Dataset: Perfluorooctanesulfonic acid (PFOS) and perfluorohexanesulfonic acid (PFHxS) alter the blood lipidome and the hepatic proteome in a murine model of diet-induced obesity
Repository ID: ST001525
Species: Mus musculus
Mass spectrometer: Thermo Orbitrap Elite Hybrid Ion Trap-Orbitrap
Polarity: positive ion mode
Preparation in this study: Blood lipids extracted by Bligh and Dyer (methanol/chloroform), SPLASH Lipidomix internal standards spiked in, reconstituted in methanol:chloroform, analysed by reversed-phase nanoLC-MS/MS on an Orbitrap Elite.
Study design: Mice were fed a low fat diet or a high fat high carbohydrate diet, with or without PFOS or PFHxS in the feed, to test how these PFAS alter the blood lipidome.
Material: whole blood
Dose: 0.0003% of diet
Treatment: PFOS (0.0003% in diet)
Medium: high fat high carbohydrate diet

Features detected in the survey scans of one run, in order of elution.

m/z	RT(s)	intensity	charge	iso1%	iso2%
387.235	2043	1.4e3	-	-	-
449.251	2043	1.1e3	-	-	-
367.136	2045	1.5e4	1	15	-
374.113	2045	1.2e4	-	-	-
430.888	2045	3.7e3	-	-	-
426.291	2045	2.4e3	-	-	-
595.158	2045	1.7e3	-	-	-
851.250	2045	1.6e3	-	-	-
393.101	2045	1.3e3	-	-	-
419.204	2045	1.2e3	-	-	-
392.288	2045	1.1e3	-	-	-
421.183	2045	9.9e2	-	-	-
441.152	2048	1.4e4	1	16	-
375.155	2048	7.1e3	-	-	-
401.160	2048	2.0e3	-	-	-
401.230	2048	1.8e3	-	-	-
385.005	2048	1.6e3	-	-	-
623.154	2048	1.6e3	-	-	-
507.065	2048	1.1e3	-	-	-
471.220	2048	1.1e3	-	-	-
353.100	2051	5.7e3	-	-	-
395.105	2051	3.1e3	-	-	-
474.039	2051	2.6e3	-	-	-
367.074	2051	2.5e3	-	-	-
433.277	2051	2.2e3	-	-	-
406.139	2051	1.7e3	-	-	-
396.976	2051	1.6e3	-	-	-
443.031	2051	1.5e3	-	-	-
358.248	2051	1.3e3	-	-	-
448.099	2051	1.3e3	-	-	-
459.272	2051	1.2e3	-	-	-
393.014	2055	1.8e4	1	12	7
501.077	2055	1.3e4	-	-	-
480.157	2055	8.8e3	1	31	21
353.040	2055	7.4e3	1	17	-
375.097	2055	7.3e3	-	-	-
373.081	2055	6.6e3	1	24	19
427.059	2055	4.6e3	-	-	-
373.104	2055	3.3e3	-	-	-
421.256	2055	2.8e3	-	-	-
381.188	2055	2.8e3	-	-	-
401.058	2055	2.5e3	-	-	-
517.049	2055	2.3e3	-	-	-
435.235	2055	1.7e3	-	-	-
615.178	2055	1.6e3	-	-	-
397.096	2055	1.4e3	-	-	-
565.088	2055	1.3e3	-	-	-
653.425	2055	1.3e3	-	-	-
418.016	2055	1.2e3	-	-	-
363.251	2055	1.0e3	-	-	-
375.060	2055	1.0e3	-	-	-
437.193	2060	1.9e4	-	-	-
371.240	2060	4.7e3	-	-	-
463.266	2060	2.6e3	-	-	-
850.249	2060	1.9e3	-	-	-
678.418	2060	1.7e3	-	-	-
369.012	2060	1.6e3	-	-	-
755.480	2060	1.2e3	-	-	-
420.244	2060	1.1e3	-	-	-
531.129	2064	1.5e4	-	-	-
365.170	2064	1.1e4	-	-	-
760.199	2064	5.0e3	1	60	-
596.143	2064	4.3e3	-	-	-
563.375	2064	3.4e3	-	-	-
397.275	2064	2.3e3	-	-	-
396.068	2064	1.7e3	-	-	-
391.140	2064	1.0e3	-	-	-
691.917	2064	1.0e3	-	-	-
415.087	2067	6.7e3	-	-	-
556.172	2067	4.5e3	1	43	-
374.102	2067	1.7e3	-	-	-
425.110	2067	1.5e3	-	-	-
451.230	2067	1.3e3	-	-	-
425.128	2067	1.2e3	-	-	-
548.058	2067	1.2e3	-	-	-
766.155	2067	1.1e3	-	-	-
483.153	2067	1.1e3	-	-	-
438.197	2071	4.5e3	-	-	-
459.078	2071	3.0e3	-	-	-
463.303	2071	2.2e3	-	-	-
547.076	2071	1.6e3	-	-	-
456.120	2071	1.5e3	-	-	-
633.890	2071	1.3e3	2	71	-
724.419	2071	1.2e3	-	-	-
554.175	2074	1.9e4	-	-	-
427.068	2074	2.1e3	-	-	-
370.314	2074	1.9e3	-	-	-
595.135	2074	1.6e3	-	-	-
443.047	2074	1.5e3	-	-	-
417.282	2074	1.5e3	-	-	-
702.407	2074	1.4e3	-	-	-
680.394	2074	1.4e3	2	65	-
517.065	2074	1.3e3	-	-	-
368.103	2076	2.7e3	-	-	-
765.154	2076	1.8e3	-	-	-
427.089	2076	1.3e3	-	-	-
475.288	2076	1.3e3	-	-	-
515.085	2076	1.2e3	-	-	-
636.368	2076	1.2e3	-	-	-
522.354	2076	1.1e3	-	-	-
